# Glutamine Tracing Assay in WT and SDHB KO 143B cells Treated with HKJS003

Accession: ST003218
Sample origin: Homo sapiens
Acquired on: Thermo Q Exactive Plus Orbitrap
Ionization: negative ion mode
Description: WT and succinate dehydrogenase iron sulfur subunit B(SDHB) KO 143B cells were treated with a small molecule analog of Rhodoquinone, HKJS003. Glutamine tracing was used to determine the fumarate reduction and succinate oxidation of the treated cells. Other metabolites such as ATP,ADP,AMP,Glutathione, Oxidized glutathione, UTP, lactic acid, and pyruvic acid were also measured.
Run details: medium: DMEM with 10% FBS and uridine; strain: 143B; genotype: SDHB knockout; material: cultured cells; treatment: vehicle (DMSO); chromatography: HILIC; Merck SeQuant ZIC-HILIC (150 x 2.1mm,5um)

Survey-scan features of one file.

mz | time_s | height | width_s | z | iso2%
545.970 | 595 | 1.0e5 | 14 | 1 | 35
625.936 | 595 | 8.9e4 | 10 | - | -
429.013 | 595 | 7.7e4 | 13 | - | -
509.977 | 596 | 4.1e5 | 13 | - | -
426.023 | 596 | 4.1e5 | 13 | - | -
573.964 | 596 | 1.2e5 | 16 | 1 | 31
263.976 | 596 | 1.1e5 | 10 | - | -
152.985 | 596 | 1.0e5 | 36 | - | -
281.979 | 596 | 7.0e4 | 9 | - | -
264.971 | 596 | 6.2e4 | 12 | - | -
569.055 | 596 | 2.7e5 | 13 | - | -
530.949 | 596 | 1.4e5 | 13 | 1 | -
565.085 | 596 | 1.0e5 | 11 | - | -
117.019 | 598 | 1.7e5 | 6 | - | -
354.839 | 598 | 1.3e5 | 23 | - | -
184.998 | 598 | 1.3e5 | 12 | - | -
563.033 | 598 | 1.0e5 | 14 | 1 | -
323.029 | 598 | 9.8e4 | 13 | - | -
201.089 | 598 | 6.6e4 | 10 | - | -
230.964 | 598 | 5.8e4 | 20 | - | -
153.030 | 598 | 5.6e4 | 6 | - | -
427.020 | 598 | 5.1e4 | 12 | - | -
115.014 | 599 | 1.1e5 | 22 | - | -
123.030 | 599 | 8.5e4 | 9 | - | -
132.040 | 599 | 7.9e4 | 22 | - | -
197.083 | 599 | 7.5e4 | 12 | - | -
665.976 | 599 | 7.5e4 | 13 | - | -
94.040 | 599 | 7.2e4 | 7 | - | -
723.913 | 599 | 5.7e4 | 13 | - | -
99.044 | 599 | 5.6e4 | 14 | - | -
103.998 | 599 | 5.5e4 | 6 | - | -
282.021 | 599 | 4.3e5 | 10 | - | -
282.522 | 599 | 6.5e4 | 10 | - | -
570.053 | 601 | 1.7e5 | 13 | 1 | -
170.996 | 601 | 1.3e5 | 67 | - | -
502.921 | 601 | 8.8e4 | 11 | 1 | -
72.008 | 601 | 6.6e4 | 6 | - | -
90.970 | 601 | 6.2e4 | 14 | - | -
664.974 | 601 | 2.5e5 | 10 | - | -
587.031 | 602 | 1.1e5 | 13 | 1 | -
565.012 | 602 | 1.0e5 | 14 | - | -
117.019 | 603 | 2.1e5 | 6 | - | -
685.008 | 603 | 1.7e5 | 12 | 1 | -
170.046 | 603 | 1.0e5 | 10 | - | -
137.046 | 603 | 9.8e4 | 7 | - | -
149.035 | 603 | 9.4e4 | 13 | - | -
147.055 | 603 | 9.2e4 | 7 | - | -
148.062 | 603 | 8.6e4 | 7 | - | -
115.029 | 603 | 8.1e4 | 16 | - | -
230.068 | 603 | 7.8e4 | 9 | - | -
219.088 | 603 | 7.5e4 | 12 | - | -
190.062 | 603 | 7.0e4 | 12 | - | -
218.068 | 603 | 7.0e4 | 12 | - | -
218.104 | 603 | 6.9e4 | 12 | - | -
229.073 | 603 | 5.9e4 | 4 | - | -
220.084 | 603 | 5.9e4 | 8 | - | -
93.000 | 603 | 5.6e4 | 7 | - | -
151.039 | 603 | 5.3e4 | 6 | - | -
296.820 | 605 | 2.3e5 | 31 | 1 | -
272.000 | 605 | 2.1e5 | 13 | 1 | -
193.065 | 605 | 1.1e5 | 15 | - | -
141.030 | 605 | 8.0e4 | 16 | - | -
194.062 | 605 | 7.8e4 | 12 | - | -
130.094 | 605 | 5.3e4 | 7 | - | -
314.880 | 606 | 9.9e4 | 48 | - | -
190.048 | 606 | 9.7e4 | 13 | - | -
129.031 | 606 | 6.4e4 | 7 | - | -
308.979 | 606 | 5.5e4 | 13 | - | -
293.129 | 606 | 5.2e4 | 10 | - | -
426.012 | 607 | 5.4e4 | 9 | - | -
319.044 | 608 | 1.6e5 | 15 | - | -
159.102 | 608 | 6.7e4 | 12 | - | -
362.051 | 608 | 5.3e4 | 12 | - | -
117.020 | 609 | 1.9e5 | 4 | - | -
275.872 | 609 | 1.1e5 | 44 | - | -
218.104 | 609 | 8.2e4 | 15 | - | -
117.045 | 609 | 6.7e4 | 6 | - | -
241.012 | 611 | 1.6e5 | 10 | - | -
101.034 | 611 | 5.6e4 | 20 | - | -
115.014 | 612 | 1.1e5 | 12 | - | -
164.115 | 612 | 9.5e4 | 41 | - | -
99.044 | 612 | 6.8e4 | 16 | - | -
153.091 | 612 | 6.5e4 | 26 | - | -
87.039 | 612 | 5.6e4 | 9 | - | -
378.982 | 614 | 1.6e5 | 13 | 1 | -
349.054 | 614 | 1.6e5 | 16 | 1 | -
416.967 | 614 | 1.3e5 | 12 | 1 | -
476.959 | 614 | 1.3e5 | 13 | - | -
173.118 | 614 | 7.4e4 | 29 | - | -
519.053 | 614 | 3.5e5 | 8 | 1 | 5
585.215 | 614 | 6.5e4 | 13 | 1 | -
571.199 | 614 | 6.3e4 | 13 | 1 | -
308.101 | 615 | 1.6e5 | 10 | - | -
615.260 | 615 | 1.5e5 | 12 | 1 | -
135.067 | 615 | 1.5e5 | 12 | - | -
563.114 | 615 | 1.4e5 | 7 | 1 | -
132.019 | 615 | 1.4e5 | 13 | - | -
431.095 | 615 | 1.4e5 | 13 | 1 | -
199.073 | 615 | 1.1e5 | 13 | - | -
176.057 | 615 | 1.1e5 | 25 | - | -
199.001 | 615 | 1.1e5 | 12 | - | -
132.039 | 615 | 9.3e4 | 12 | - | -
149.054 | 615 | 9.1e4 | 13 | - | -
97.003 | 615 | 8.5e4 | 12 | - | -
94.040 | 615 | 7.6e4 | 9 | - | -
215.093 | 615 | 6.7e4 | 7 | - | -
167.057 | 615 | 6.4e4 | 15 | - | -
118.004 | 615 | 6.3e4 | 12 | - | -
192.077 | 615 | 5.8e4 | 15 | - | -
404.011 | 615 | 5.6e4 | 10 | - | -
126.019 | 615 | 5.3e4 | 16 | - | -
95.060 | 615 | 5.3e4 | 9 | - | -
430.098 | 615 | 1.6e5 | 13 | - | -
285.073 | 616 | 3.7e5 | 10 | 1 | -
401.061 | 616 | 2.8e5 | 10 | 1 | -
117.020 | 616 | 2.0e5 | 6 | - | -
425.081 | 616 | 2.0e5 | 12 | - | -
159.030 | 616 | 1.5e5 | 15 | - | -
155.036 | 616 | 1.3e5 | 12 | - | -
177.041 | 616 | 1.1e5 | 26 | - | -
309.097 | 616 | 1.0e5 | 11 | - | -
104.024 | 616 | 9.6e4 | 13 | - | -
188.093 | 616 | 9.4e4 | 13 | - | -
445.016 | 616 | 9.1e4 | 11 | - | -
165.041 | 616 | 8.4e4 | 43 | - | -
190.062 | 616 | 8.0e4 | 10 | - | -
253.084 | 616 | 7.3e4 | 12 | - | -
180.077 | 616 | 7.2e4 | 12 | - | -
212.057 | 616 | 7.2e4 | 7 | - | -
84.027 | 616 | 6.6e4 | 6 | - | -
227.105 | 616 | 6.5e4 | 12 | - | -
144.019 | 616 | 6.5e4 | 12 | - | -
119.035 | 616 | 6.1e4 | 9 | - | -
282.111 | 616 | 5.9e4 | 12 | - | -
489.077 | 616 | 5.9e4 | 9 | - | -
174.041 | 616 | 5.9e4 | 7 | - | -
337.000 | 616 | 5.7e4 | 12 | - | -
108.032 | 616 | 5.3e4 | 7 | - | -
137.054 | 616 | 5.3e4 | 6 | - | -
629.276 | 617 | 1.4e5 | 13 | 1 | 11
643.292 | 617 | 7.4e4 | 13 | 1 | -
601.245 | 617 | 5.9e4 | 15 | 1 | -
172.070 | 618 | 6.5e4 | 29 | - | -
197.083 | 618 | 5.3e4 | 7 | - | -
403.009 | 618 | 2.7e5 | 12 | - | -
284.911 | 619 | 3.1e5 | 23 | 1 | -
286.119 | 621 | 1.6e5 | 9 | - | -
287.116 | 621 | 1.2e5 | 10 | - | -
356.862 | 621 | 8.0e4 | 36 | - | -
281.102 | 621 | 6.8e4 | 10 | - | -
275.089 | 621 | 6.6e4 | 9 | - | -
206.163 | 621 | 5.5e4 | 19 | - | -
144.110 | 622 | 7.1e4 | 28 | - | -
136.961 | 624 | 8.8e4 | 42 | - | -
234.914 | 625 | 8.0e4 | 31 | - | -
388.993 | 625 | 6.4e4 | 12 | 1 | -
289.068 | 627 | 3.6e5 | 10 | 1 | -
352.850 | 627 | 1.1e5 | 40 | 1 | -
371.539 | 627 | 5.9e4 | 8 | - | -
271.057 | 627 | 1.3e5 | 10 | 1 | -
117.019 | 628 | 1.7e5 | 12 | - | -
336.888 | 628 | 1.1e5 | 23 | - | -
252.924 | 628 | 9.7e4 | 28 | - | -
136.891 | 628 | 9.2e4 | 61 | - | -
212.057 | 628 | 7.7e4 | 7 | - | -
143.035 | 628 | 7.7e4 | 10 | - | -
79.029 | 628 | 7.6e4 | 12 | - | -
84.019 | 628 | 7.5e4 | 7 | - | -
218.068 | 628 | 7.2e4 | 22 | - | -
90.026 | 628 | 6.6e4 | 25 | - | -
153.091 | 628 | 6.4e4 | 20 | - | -
88.003 | 628 | 5.6e4 | 32 | - | -
218.104 | 628 | 5.5e4 | 6 | - | -
135.038 | 628 | 5.3e4 | 6 | - | -
141.066 | 628 | 5.2e4 | 9 | - | -
168.980 | 630 | 2.9e5 | 13 | - | -
220.084 | 630 | 7.0e4 | 7 | - | -
140.071 | 630 | 6.7e4 | 16 | - | -
220.899 | 630 | 6.6e4 | 23 | - | -
95.060 | 630 | 5.6e4 | 6 | - | -
136.039 | 630 | 5.4e4 | 17 | - | -
174.946 | 631 | 4.2e5 | 77 | - | -
146.045 | 631 | 1.1e5 | 10 | - | -
238.910 | 631 | 8.1e4 | 25 | - | -
145.086 | 631 | 6.7e4 | 41 | - | -
117.068 | 631 | 6.1e4 | 6 | - | -
151.039 | 631 | 5.6e4 | 13 | - | -
172.957 | 632 | 1.2e5 | 29 | - | -
276.895 | 632 | 5.3e4 | 35 | - | -
648.134 | 633 | 5.6e4 | 23 | - | -
338.067 | 634 | 1.1e5 | 10 | - | -
649.132 | 634 | 5.8e4 | 25 | - | -
294.831 | 635 | 1.1e5 | 26 | 1 | -
80.010 | 635 | 7.3e4 | 25 | - | -
260.892 | 635 | 5.9e4 | 19 | - | -
273.883 | 637 | 9.9e4 | 30 | - | -
158.943 | 637 | 9.5e4 | 28 | - | -
174.937 | 637 | 6.5e4 | 9 | - | -
216.853 | 638 | 2.1e5 | 31 | - | -
104.024 | 638 | 1.2e5 | 20 | - | -
350.861 | 638 | 7.8e4 | 25 | - | -
123.030 | 638 | 7.7e4 | 19 | - | -
117.045 | 638 | 7.0e4 | 12 | - | -
162.893 | 638 | 6.3e4 | 41 | - | -
83.012 | 638 | 6.1e4 | 23 | - | -
236.023 | 640 | 3.2e5 | 11 | 1 | 3
192.911 | 640 | 1.7e5 | 36 | - | -
117.020 | 640 | 1.7e5 | 9 | - | -
176.046 | 640 | 1.4e5 | 22 | - | -
143.035 | 640 | 1.1e5 | 20 | - | -
185.046 | 640 | 1.0e5 | 23 | - | -
217.073 | 640 | 9.6e4 | 20 | - | -
177.041 | 640 | 9.5e4 | 20 | - | -
148.062 | 640 | 9.3e4 | 49 | - | -
187.073 | 640 | 8.5e4 | 16 | - | -
215.093 | 640 | 7.7e4 | 22 | - | -
259.095 | 640 | 7.6e4 | 4 | - | -
187.097 | 640 | 7.3e4 | 70 | - | -
188.093 | 640 | 7.3e4 | 19 | - | -
115.029 | 640 | 7.2e4 | 13 | - | -
172.070 | 640 | 7.2e4 | 13 | - | -
201.089 | 640 | 7.1e4 | 15 | - | -
207.088 | 640 | 6.3e4 | 13 | - | -
218.104 | 640 | 6.2e4 | 7 | - | -
155.070 | 640 | 5.8e4 | 31 | - | -
240.037 | 640 | 5.8e4 | 10 | - | -
217.084 | 640 | 5.5e4 | 6 | - | -
178.073 | 640 | 5.2e4 | 7 | - | -
187.081 | 640 | 5.1e4 | 6 | - | -
166.974 | 641 | 3.1e5 | 12 | - | -
266.900 | 641 | 2.8e5 | 11 | - | -
88.987 | 641 | 1.2e5 | 25 | - | -
118.003 | 641 | 8.1e4 | 16 | - | -
240.871 | 641 | 7.6e4 | 32 | - | -
244.952 | 641 | 7.2e4 | 10 | - | -
196.902 | 643 | 1.3e5 | 35 | - | -
212.057 | 644 | 8.0e4 | 22 | - | -
219.088 | 644 | 7.8e4 | 47 | - | -
242.068 | 644 | 5.5e4 | 4 | - | -
117.020 | 646 | 1.9e5 | 6 | - | -
94.003 | 646 | 1.9e5 | 20 | - | -
275.089 | 646 | 1.7e5 | 10 | 1 | -
155.035 | 646 | 1.1e5 | 33 | - | -
182.046 | 646 | 9.3e4 | 31 | - | -
84.019 | 646 | 8.1e4 | 10 | - | -
94.040 | 646 | 6.0e4 | 16 | - | -
238.870 | 646 | 5.8e4 | 28 | - | -
106.044 | 646 | 5.8e4 | 16 | - | -
109.003 | 646 | 5.6e4 | 12 | - | -
129.029 | 646 | 5.6e4 | 6 | - | -
234.872 | 646 | 5.3e4 | 31 | - | -
197.057 | 646 | 5.0e4 | 6 | - | -
237.871 | 646 | 5.3e4 | 32 | - | -
588.076 | 646 | 5.3e4 | 12 | - | -
243.062 | 646 | 5.1e4 | 10 | - | -
678.097 | 647 | 1.3e5 | 15 | - | -
147.055 | 647 | 8.6e4 | 13 | - | -
99.044 | 647 | 6.6e4 | 26 | - | -
121.059 | 647 | 6.4e4 | 6 | - | -
108.032 | 647 | 5.8e4 | 17 | - | -
96.044 | 647 | 5.7e4 | 13 | - | -
99.008 | 647 | 5.3e4 | 6 | - | -
677.098 | 647 | 7.5e4 | 13 | - | -
639.142 | 647 | 7.4e4 | 10 | 1 | -
638.145 | 647 | 6.8e4 | 12 | - | -
261.073 | 648 | 3.1e5 | 12 | 1 | -
620.171 | 648 | 2.8e5 | 10 | - | -
673.080 | 648 | 2.4e5 | 12 | - | -
615.155 | 648 | 2.4e5 | 11 | - | -
614.157 | 648 | 2.2e5 | 9 | - | -
273.002 | 648 | 2.1e5 | 10 | - | -
674.078 | 648 | 2.1e5 | 12 | 1 | -
307.578 | 648 | 1.9e5 | 10 | - | -
310.584 | 648 | 1.6e5 | 9 | 2 | -
305.069 | 648 | 1.2e5 | 10 | 2 | -
667.066 | 648 | 9.9e4 | 13 | - | -
404.044 | 648 | 9.3e4 | 10 | - | -
130.094 | 648 | 6.5e4 | 20 | - | -
169.086 | 648 | 6.3e4 | 25 | - | -
306.574 | 648 | 5.9e4 | 6 | - | -
410.058 | 648 | 5.5e4 | 12 | - | -
101.034 | 648 | 5.3e4 | 6 | - | -
672.083 | 649 | 1.6e5 | 12 | - | -
679.095 | 649 | 1.2e5 | 16 | 1 | 30
669.062 | 649 | 9.3e4 | 15 | 1 | -
409.061 | 649 | 6.1e4 | 12 | - | -
229.046 | 650 | 2.7e5 | 12 | 1 | -
308.076 | 650 | 2.5e5 | 9 | 2 | -
310.085 | 650 | 1.1e5 | 13 | - | -
668.064 | 650 | 1.0e5 | 15 | - | -
252.068 | 650 | 8.7e4 | 10 | - | -
87.019 | 650 | 7.1e4 | 67 | - | -
90.026 | 650 | 6.1e4 | 7 | - | -
88.003 | 650 | 5.9e4 | 7 | - | -
309.581 | 650 | 5.7e4 | 9 | - | -
372.927 | 650 | 6.4e4 | 9 | - | -
117.020 | 651 | 1.5e5 | 6 | - | -
345.025 | 651 | 1.3e5 | 8 | - | -
138.970 | 651 | 9.8e4 | 36 | - | -
248.054 | 651 | 6.1e4 | 12 | - | -
167.057 | 651 | 5.7e4 | 9 | - | -
251.070 | 651 | 5.6e4 | 15 | 1 | 26
252.915 | 652 | 5.2e4 | 9 | - | -
174.937 | 653 | 3.6e5 | 12 | - | -
370.969 | 653 | 1.1e5 | 7 | - | -
282.953 | 653 | 7.3e4 | 7 | - | -
216.981 | 653 | 6.5e4 | 10 | - | -
374.943 | 653 | 5.9e4 | 11 | - | -
117.045 | 653 | 5.2e4 | 6 | - | -
372.985 | 653 | 1.5e5 | 8 | - | -
194.936 | 654 | 2.5e5 | 12 | - | -
402.995 | 654 | 2.3e5 | 13 | - | -
218.068 | 654 | 8.7e4 | 19 | - | -
97.958 | 654 | 8.2e4 | 10 | - | -
93.000 | 654 | 5.1e4 | 19 | - | -
150.001 | 654 | 5.1e4 | 6 | - | -
504.930 | 655 | 4.0e5 | 13 | - | -
216.909 | 656 | 2.6e5 | 10 | - | -
251.962 | 656 | 2.4e5 | 11 | 2 | -
196.923 | 656 | 1.5e5 | 6 | - | -
216.919 | 656 | 1.3e5 | 20 | - | -
254.904 | 656 | 8.0e4 | 10 | - | -
197.885 | 656 | 7.8e4 | 7 | - | -
159.102 | 656 | 6.3e4 | 20 | - | -
486.969 | 656 | 5.6e4 | 16 | - | -
259.840 | 656 | 2.3e5 | 6 | - | -
602.916 | 656 | 9.6e4 | 13 | - | -
299.007 | 657 | 2.0e5 | 36 | 1 | -
118.941 | 657 | 1.8e5 | 16 | - | -
505.932 | 657 | 9.6e4 | 14 | - | -
550.937 | 657 | 9.0e4 | 16 | 1 | 16
98.966 | 657 | 7.6e4 | 32 | - | -
506.929 | 657 | 6.8e4 | 16 | - | -
356.909 | 657 | 5.1e4 | 9 | - | -
357.913 | 657 | 1.4e5 | 8 | 1 | -
353.899 | 657 | 1.3e5 | 8 | 1 | -
87.035 | 659 | 1.7e5 | 15 | - | -
195.023 | 659 | 1.0e5 | 13 | - | -
164.115 | 659 | 7.9e4 | 17 | - | -
151.039 | 659 | 5.8e4 | 13 | - | -
290.945 | 659 | 8.9e4 | 20 | - | -
186.961 | 660 | 1.1e5 | 22 | - | -
191.010 | 660 | 1.1e5 | 13 | - | -
218.068 | 660 | 1.0e5 | 20 | - | -
84.019 | 660 | 9.5e4 | 31 | - | -
220.084 | 660 | 7.3e4 | 13 | - | -
109.003 | 660 | 6.8e4 | 13 | - | -
290.968 | 660 | 7.4e4 | 10 | - | -
132.028 | 662 | 3.7e5 | 13 | - | -
116.024 | 662 | 3.0e5 | 60 | - | -
131.025 | 662 | 2.6e5 | 13 | - | -
117.020 | 662 | 1.8e5 | 15 | - | -
146.054 | 662 | 1.7e5 | 54 | - | -
76.003 | 662 | 1.7e5 | 13 | - | -
86.032 | 662 | 1.2e5 | 15 | - | -
143.036 | 662 | 9.4e4 | 26 | - | -
190.062 | 662 | 8.3e4 | 15 | - | -
90.018 | 662 | 8.0e4 | 20 | - | -
164.065 | 662 | 6.3e4 | 6 | - | -
91.930 | 662 | 5.7e4 | 9 | - | -
199.097 | 662 | 5.7e4 | 16 | - | -
163.050 | 662 | 5.6e4 | 12 | - | -
95.060 | 662 | 5.5e4 | 7 | - | -
376.984 | 662 | 9.5e4 | 29 | - | -
112.011 | 663 | 3.1e5 | 19 | - | -
130.022 | 663 | 1.9e5 | 15 | - | -
294.994 | 663 | 1.8e5 | 39 | - | -
184.954 | 663 | 1.6e5 | 19 | - | -
89.014 | 663 | 1.0e5 | 10 | - | -
187.964 | 663 | 8.4e4 | 20 | - | -
451.973 | 663 | 8.4e4 | 15 | - | -
297.000 | 663 | 8.2e4 | 24 | - | -
80.010 | 663 | 6.8e4 | 13 | - | -
294.959 | 664 | 1.1e5 | 19 | - | -
191.010 | 666 | 9.5e4 | 26 | - | -
195.024 | 666 | 9.5e4 | 23 | - | -
504.945 | 666 | 8.3e4 | 23 | - | -
372.971 | 667 | 9.9e4 | 30 | - | -
96.044 | 667 | 6.0e4 | 9 | - | -
168.990 | 669 | 8.5e4 | 22 | - | -
142.050 | 669 | 7.2e4 | 80 | - | -
162.893 | 669 | 5.9e4 | 12 | - | -
298.004 | 669 | 5.8e4 | 35 | - | -
92.032 | 669 | 5.6e4 | 6 | - | -
99.008 | 669 | 5.5e4 | 10 | - | -
129.038 | 669 | 5.3e4 | 25 | - | -
293.998 | 669 | 5.2e4 | 35 | - | -
360.971 | 670 | 2.2e5 | 22 | - | -
458.949 | 670 | 7.8e4 | 23 | - | -
146.046 | 670 | 6.8e4 | 15 | - | -
197.083 | 670 | 6.4e4 | 13 | - | -
136.949 | 670 | 6.1e4 | 19 | - | -
398.956 | 670 | 5.9e4 | 22 | - | -
108.038 | 672 | 2.4e5 | 60 | - | -
183.067 | 672 | 2.0e5 | 55 | - | -
156.056 | 672 | 1.7e5 | 58 | - | -
182.047 | 672 | 1.2e5 | 22 | - | -
172.070 | 672 | 8.5e4 | 51 | - | -
160.070 | 672 | 8.5e4 | 17 | - | -
174.041 | 672 | 8.3e4 | 20 | - | -
